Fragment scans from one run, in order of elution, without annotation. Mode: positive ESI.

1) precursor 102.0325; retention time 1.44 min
large, >30%:
81.014 88.024 91.025 97.031

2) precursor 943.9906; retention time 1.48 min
medium, 10-30%:
184.072 569.721 588.078 724.971 796.971 805.931 866.488 884.043 940.910
large, >30%:
943.993

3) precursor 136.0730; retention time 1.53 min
small, <10%:
113.315
large, >30%:
95.522 136.071

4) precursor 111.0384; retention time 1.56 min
medium, 10-30%:
91.972 97.989
large, >30%:
82.021 86.899 87.002 88.016 96.006 99.014 108.958 111.042

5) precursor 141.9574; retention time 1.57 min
large, >30%:
78.947 81.072 82.025 85.943 98.954 116.971 125.034 125.054 125.094

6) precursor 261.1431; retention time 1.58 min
medium, 10-30%:
97.070 146.059 198.111 214.927 242.105 245.059
large, >30%:
130.047 132.103 244.120 261.140

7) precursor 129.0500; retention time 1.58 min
medium, 10-30%:
110.058
large, >30%:
97.027 106.033 109.041 111.080 129.051

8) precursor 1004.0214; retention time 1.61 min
large, >30%:
130.081 178.053 292.872 648.763 708.839 754.213 786.835 856.342 889.769 943.988

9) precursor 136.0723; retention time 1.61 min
medium, 10-30%:
118.068
large, >30%:
136.074

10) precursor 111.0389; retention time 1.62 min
large, >30%:
77.996 79.017 87.003 88.027 97.895 99.007 108.020 109.039 111.041

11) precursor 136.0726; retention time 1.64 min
medium, 10-30%:
135.039
large, >30%:
136.074 136.094 136.113

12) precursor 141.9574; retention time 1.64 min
small, <10%:
118.037
medium, 10-30%:
98.954 115.982
large, >30%:
85.065 94.943 100.029 125.096 131.977 132.103

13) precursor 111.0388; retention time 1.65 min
small, <10%:
109.084
medium, 10-30%:
88.072 92.034 97.856 99.108 99.852
large, >30%:
87.003 91.027 97.026 99.013

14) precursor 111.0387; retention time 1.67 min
medium, 10-30%:
100.858
large, >30%:
74.974 77.999 87.003 88.022 96.008 97.010 97.028 99.014 100.033

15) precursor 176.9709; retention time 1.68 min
large, >30%:
106.987 115.074 115.977 125.006 141.963 145.045 149.982 157.999 159.971 161.080

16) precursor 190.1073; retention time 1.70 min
large, >30%:
105.968 125.985 126.014 129.047 129.932 130.087 134.965 153.051 167.976 171.062

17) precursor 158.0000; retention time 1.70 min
large, >30%:
113.063 113.095 131.972 141.091 149.008 149.982 156.019

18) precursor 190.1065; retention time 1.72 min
large, >30%:
101.061 114.031 130.083 130.111 139.981 143.996 150.945 166.977 180.046 190.106

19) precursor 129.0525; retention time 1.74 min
medium, 10-30%:
110.067
large, >30%:
97.934 110.021 111.076 118.042 129.051

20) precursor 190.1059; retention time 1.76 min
large, >30%:
86.056 149.958 161.949 168.808 171.018 172.130 172.986 173.154 188.066 190.105

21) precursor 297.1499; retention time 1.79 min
large, >30%:
165.162 176.933 177.113 179.119 203.138 237.117 257.245 274.977 295.159 297.148

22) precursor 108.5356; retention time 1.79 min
large, >30%:
90.945 96.008 98.012 105.010

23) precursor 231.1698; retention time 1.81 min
medium, 10-30%:
114.051 132.100 146.047 153.061 177.171 177.979 188.083 213.978
large, >30%:
172.097 231.169

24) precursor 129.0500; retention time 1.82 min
large, >30%:
98.013 110.019 129.051

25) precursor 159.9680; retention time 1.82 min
large, >30%:
97.098 113.962 123.077 128.977 130.965 134.033 137.012 137.998 141.093 159.968

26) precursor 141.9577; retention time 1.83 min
medium, 10-30%:
117.966
large, >30%:
82.027 83.023 88.024 97.027 107.088 115.071 125.026 125.098 139.983

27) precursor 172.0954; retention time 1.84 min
large, >30%:
102.971 107.879 109.958 119.083 125.983 129.111 144.963 148.978 153.098 172.099

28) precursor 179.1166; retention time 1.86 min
large, >30%:
102.053 110.025 119.084 132.972 136.114 139.030 143.996 163.059 164.048 167.051

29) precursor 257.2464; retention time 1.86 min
medium, 10-30%:
109.105 110.096 119.083 141.131
large, >30%:
105.073 169.097 180.129 199.000 239.155 257.249

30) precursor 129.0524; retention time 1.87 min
large, >30%:
89.006 98.009 110.023

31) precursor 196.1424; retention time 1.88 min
large, >30%:
84.085 96.078 99.057 136.116 137.098 137.117 156.046 172.039 179.068 182.036

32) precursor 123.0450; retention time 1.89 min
large, >30%:
82.024 88.021 91.024 94.026 97.027 100.030 102.033 107.078 109.037 111.034

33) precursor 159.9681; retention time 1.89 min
large, >30%:
86.058 97.969 113.962 114.958 139.978 141.086 141.959 142.960 143.953 159.969

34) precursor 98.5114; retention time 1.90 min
large, >30%:
80.995 88.022 96.012

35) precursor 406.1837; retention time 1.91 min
large, >30%:
147.082 173.013 183.111 234.060 252.083 292.124 301.125 341.662 345.184 388.158

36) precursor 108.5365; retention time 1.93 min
large, >30%:
87.081 87.120 89.959

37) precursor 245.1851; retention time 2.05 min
large, >30%:
86.096 87.042 97.074 126.064 168.106 173.128 180.022 187.092 211.126 229.120

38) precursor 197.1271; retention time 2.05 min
small, <10%:
189.823
medium, 10-30%:
91.065 111.081 111.983 152.042 156.971 169.134 174.969 175.983
large, >30%:
197.127

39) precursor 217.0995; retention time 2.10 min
large, >30%:
137.100 144.077 159.972 183.065 183.101 190.092 198.042 201.072 205.169 217.100

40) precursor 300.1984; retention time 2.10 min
large, >30%:
111.122 159.095 213.046 218.994 221.046 267.080 275.259 282.003 283.176 283.216

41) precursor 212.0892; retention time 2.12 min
medium, 10-30%:
89.064 129.102 130.091 137.077 139.072 149.054 154.085 165.099 193.047
large, >30%:
212.085

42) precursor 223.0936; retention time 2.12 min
large, >30%:
97.970 113.965 141.955 150.985 161.984 163.038 178.064 182.979 209.017 223.097

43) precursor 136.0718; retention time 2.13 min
small, <10%:
108.030
medium, 10-30%:
128.069
large, >30%:
98.960 123.088 136.071

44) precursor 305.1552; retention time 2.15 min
medium, 10-30%:
83.087 89.062 190.951 207.024 225.153 245.125 260.167 272.166 287.940
large, >30%:
305.154

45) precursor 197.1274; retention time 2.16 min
medium, 10-30%:
128.067 154.142 155.072 155.124 163.039 178.999 182.965
large, >30%:
169.128 197.127

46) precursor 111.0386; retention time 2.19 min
large, >30%:
78.001 87.005 96.008 99.011 100.039

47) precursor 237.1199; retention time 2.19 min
medium, 10-30%:
113.961
large, >30%:
85.105 124.045 177.086 178.088 181.050 202.015 206.973 211.143 219.121

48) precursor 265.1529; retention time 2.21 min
large, >30%:
86.095 120.075 166.086 167.079 184.142 187.045 204.015 228.078 233.075 247.080

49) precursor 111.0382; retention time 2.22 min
large, >30%:
87.002 97.031 98.940 99.010 104.971 111.042

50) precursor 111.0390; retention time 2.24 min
small, <10%:
99.110
medium, 10-30%:
98.968 99.858
large, >30%:
77.994 79.019 88.025 93.043 97.028 99.009

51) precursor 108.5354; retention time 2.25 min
medium, 10-30%:
95.006 99.098
large, >30%:
77.996 87.001 90.948 96.006 98.011 99.015

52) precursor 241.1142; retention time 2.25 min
medium, 10-30%:
86.061 132.103 145.095 202.103 204.996 217.136 225.147
large, >30%:
83.020 155.067 181.082

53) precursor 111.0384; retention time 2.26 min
medium, 10-30%:
111.039
large, >30%:
84.045 87.004 96.008 98.984 99.014 105.014 108.020

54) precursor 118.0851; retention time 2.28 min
medium, 10-30%:
90.049 98.982 100.110 106.025 108.144 113.963
large, >30%:
118.086

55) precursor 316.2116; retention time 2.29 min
medium, 10-30%:
215.969
large, >30%:
102.090 123.114 149.059 187.108 197.120 201.126 204.040 254.167 316.211

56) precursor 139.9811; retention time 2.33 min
medium, 10-30%:
80.946 97.956 117.966 121.035
large, >30%:
82.024 84.958 102.967 112.055 121.977 139.981

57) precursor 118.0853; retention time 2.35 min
medium, 10-30%:
116.969 117.100 118.005
large, >30%:
118.087

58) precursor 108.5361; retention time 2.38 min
medium, 10-30%:
98.013 98.851
large, >30%:
87.003 90.946

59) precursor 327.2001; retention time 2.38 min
large, >30%:
89.058 121.100 123.117 126.055 133.083 142.044 220.019 264.022 301.218 304.068

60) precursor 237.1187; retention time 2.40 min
medium, 10-30%:
82.025 86.063 159.899 177.005 178.087 203.135 205.127 210.151 211.126
large, >30%:
177.087

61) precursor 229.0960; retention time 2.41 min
medium, 10-30%:
86.098 99.043 113.027 131.083 140.077 169.162 181.096 184.024
large, >30%:
183.092 229.096

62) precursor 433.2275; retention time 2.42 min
medium, 10-30%:
175.071 185.050 203.066 256.133 285.120 415.213
large, >30%:
231.169 284.123 302.133 433.228

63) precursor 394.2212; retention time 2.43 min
large, >30%:
130.090 204.023 210.114 217.086 237.129 289.149 319.224 325.165 340.832 351.905

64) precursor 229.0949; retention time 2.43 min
large, >30%:
99.041 132.965 156.073 168.924 181.972 182.976 183.008 184.096 209.932 211.137

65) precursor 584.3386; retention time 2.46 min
large, >30%:
146.098 183.145 195.102 295.067 343.190 387.887 391.187 524.329 581.238 581.281

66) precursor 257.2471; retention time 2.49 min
large, >30%:
97.065 123.119 133.082 139.112 156.073 167.105 212.095 232.924 234.096 257.244

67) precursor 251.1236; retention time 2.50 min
large, >30%:
117.100 129.104 161.012 169.990 177.126 185.042 192.145 202.105 212.164 227.066

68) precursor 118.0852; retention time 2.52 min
medium, 10-30%:
90.944 99.041 100.023 108.958 113.961
large, >30%:
118.084

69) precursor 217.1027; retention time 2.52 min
large, >30%:
115.084 116.997 133.967 144.102 166.083 177.983 183.084 201.101 211.077 217.103

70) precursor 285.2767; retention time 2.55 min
medium, 10-30%:
89.058 99.043 125.059 139.109 186.130 214.152 228.233
large, >30%:
121.039 243.062 285.280

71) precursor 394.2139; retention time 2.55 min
medium, 10-30%:
84.081 242.133 253.109 264.875 282.117 295.125 299.000 373.651
large, >30%:
213.159 394.211

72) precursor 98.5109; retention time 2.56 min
large, >30%:
87.004 88.023

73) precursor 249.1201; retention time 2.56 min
medium, 10-30%:
95.046 172.093 189.096 206.076 208.041 211.143 231.110 232.108
large, >30%:
189.156 249.122

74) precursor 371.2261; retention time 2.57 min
large, >30%:
89.060 120.901 133.089 137.075 163.145 193.133 243.143 313.208 327.690 352.670

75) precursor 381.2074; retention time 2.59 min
large, >30%:
125.097 153.095 227.102 247.152 267.909 278.108 308.130 321.171 371.204 379.189

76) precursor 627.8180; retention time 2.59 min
large, >30%:
187.116 316.219 319.160 332.168 412.198 460.086 485.290 521.638 561.274 627.818

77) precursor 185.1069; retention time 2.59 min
medium, 10-30%:
77.889 101.961 113.063 125.110 126.061 130.960 158.978 168.072 172.093
large, >30%:
185.104

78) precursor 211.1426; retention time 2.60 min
large, >30%:
97.995 130.086 147.099 152.957 166.066 168.950 169.082 183.153 191.941 195.122

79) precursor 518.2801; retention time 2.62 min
large, >30%:
129.102 327.208 332.084 348.197 360.901 361.055 380.050 465.264 515.996 518.273

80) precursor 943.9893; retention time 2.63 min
large, >30%:
265.144 291.082 341.104 510.286 560.855 607.246 705.435 750.549 888.181 944.000

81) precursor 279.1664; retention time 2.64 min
large, >30%:
86.096 120.076 125.094 127.072 131.982 141.051 219.150 221.153 231.083 279.168

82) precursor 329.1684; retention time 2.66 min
large, >30%:
183.119 205.047 208.124 221.114 263.915 269.139 271.097 275.133 287.071 311.203

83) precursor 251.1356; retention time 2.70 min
small, <10%:
118.055 147.063 149.080 183.035 225.058 229.153 230.171
medium, 10-30%:
192.108 251.137
large, >30%:
191.104

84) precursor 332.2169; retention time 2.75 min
medium, 10-30%:
86.095 132.101 167.074 175.069 201.119 226.150 270.161
large, >30%:
173.128 202.124 332.217

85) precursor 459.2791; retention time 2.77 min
medium, 10-30%:
141.058 195.121
large, >30%:
89.059 133.084 177.111 221.139 247.027 285.077 457.225 459.280

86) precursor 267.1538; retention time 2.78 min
large, >30%:
119.094 123.079 143.091 159.075 161.098 171.112 184.134 249.107 251.115 267.153

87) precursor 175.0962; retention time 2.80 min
large, >30%:
83.080 111.080 129.088 139.077 140.077 141.091 157.086 158.001 158.088 175.094

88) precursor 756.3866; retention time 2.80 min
large, >30%:
201.120 228.110 316.835 385.202 417.145 501.275 502.283 554.091 571.312 756.383

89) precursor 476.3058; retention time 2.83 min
large, >30%:
133.080 211.100 213.042 235.110 239.086 385.132 424.162 436.305 459.277 476.312

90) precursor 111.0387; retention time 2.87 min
large, >30%:
87.003 89.932 91.889 96.012 97.027 99.013

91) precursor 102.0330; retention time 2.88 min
medium, 10-30%:
79.079 96.990 97.084
large, >30%:
79.016 79.044 84.958 88.022 97.012

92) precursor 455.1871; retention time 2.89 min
large, >30%:
120.081 239.087 316.138 323.175 362.223 363.223 365.089 374.232 393.202 426.453

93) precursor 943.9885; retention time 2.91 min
large, >30%:
367.227 393.183 447.126 697.001 752.429 763.649 802.193 823.806 890.178 912.216

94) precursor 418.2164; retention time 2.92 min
large, >30%:
86.041 86.117 151.990 160.132 173.078 188.074 197.070 214.088 218.098 281.052

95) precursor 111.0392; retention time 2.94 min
medium, 10-30%:
89.022 96.006 100.013
large, >30%:
87.004 88.024 97.026 99.012 108.007 108.148

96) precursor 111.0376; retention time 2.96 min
medium, 10-30%:
87.003 88.026 91.948
large, >30%:
99.012 106.035

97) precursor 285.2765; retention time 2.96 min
large, >30%:
86.096 89.056 112.084 128.002 141.091 151.031 195.171 219.100 228.149 251.017

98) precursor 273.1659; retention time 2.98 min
medium, 10-30%:
99.043 100.041 136.032 156.086 159.073 185.079 204.032 208.101 252.136
large, >30%:
273.167

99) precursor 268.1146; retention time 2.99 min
medium, 10-30%:
208.962
large, >30%:
159.084 172.094 186.110 200.079 208.091 224.131 249.102 251.185 268.111

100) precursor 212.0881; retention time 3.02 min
large, >30%:
93.068 111.116 130.089 145.042 148.065 153.053 156.093 167.107 183.151 212.091

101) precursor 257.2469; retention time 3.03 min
large, >30%:
95.083 139.076 140.141 177.153 197.059 218.142 221.159 229.948 239.152 241.224

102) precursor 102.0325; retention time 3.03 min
large, >30%:
79.019 84.955 88.024 102.029

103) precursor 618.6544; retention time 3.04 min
large, >30%:
129.104 186.125 205.124 253.090 333.680 345.974 409.209 571.255 599.291 618.656

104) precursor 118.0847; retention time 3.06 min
medium, 10-30%:
100.019
large, >30%:
118.087

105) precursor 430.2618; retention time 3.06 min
large, >30%:
173.104 212.164 225.162 239.111 287.046 328.196 359.245 362.144 370.233 428.256

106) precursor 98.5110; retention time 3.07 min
large, >30%:
87.003 88.022

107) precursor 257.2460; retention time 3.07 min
large, >30%:
89.056 103.070 111.118 123.110 135.076 232.997 234.906 239.129 241.155 257.243

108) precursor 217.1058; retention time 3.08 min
large, >30%:
111.045 157.078 162.091 172.057 174.063 177.052 189.137 191.003 199.107

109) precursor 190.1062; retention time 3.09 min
large, >30%:
87.045 105.964 114.961 130.086 155.064 167.974 168.976 169.064 171.078 173.112

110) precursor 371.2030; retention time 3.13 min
large, >30%:
133.099 149.095 149.133 191.149 209.150 209.189 214.117 258.137 342.265 356.207

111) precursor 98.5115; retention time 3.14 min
large, >30%:
88.022 96.010

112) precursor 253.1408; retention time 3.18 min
medium, 10-30%:
135.078 172.934 191.110 231.093 243.053
large, >30%:
88.042 172.098 175.098 234.949 253.141

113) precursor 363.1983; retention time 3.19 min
small, <10%:
173.122 263.073 263.138 294.153 304.171 304.269 305.172 361.199
medium, 10-30%:
363.198
large, >30%:
303.167

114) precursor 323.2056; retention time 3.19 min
large, >30%:
129.072 159.117 185.134 196.016 220.168 221.170 234.111 263.173 268.160 286.144

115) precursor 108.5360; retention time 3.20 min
large, >30%:
90.946 98.013 98.514

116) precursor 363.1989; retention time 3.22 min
small, <10%:
124.082 177.113 305.167 317.060 335.236 361.220
medium, 10-30%:
243.133 304.170 363.200
large, >30%:
303.167

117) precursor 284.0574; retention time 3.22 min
medium, 10-30%:
87.077 151.133 196.133 279.050
large, >30%:
209.112 245.074 254.113 261.042 262.037 273.134

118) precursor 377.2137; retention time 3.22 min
large, >30%:
125.098 171.102 189.111 211.022 274.199 284.134 333.164 340.204 362.219 375.113

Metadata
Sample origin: Homo sapiens
Instrument: maXis
Treatment: personal products before study
Method: C18 positive ESI, maXis Q-TOF
Time: week 0
Clinical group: healthy
Material: skin swab, Arm
Data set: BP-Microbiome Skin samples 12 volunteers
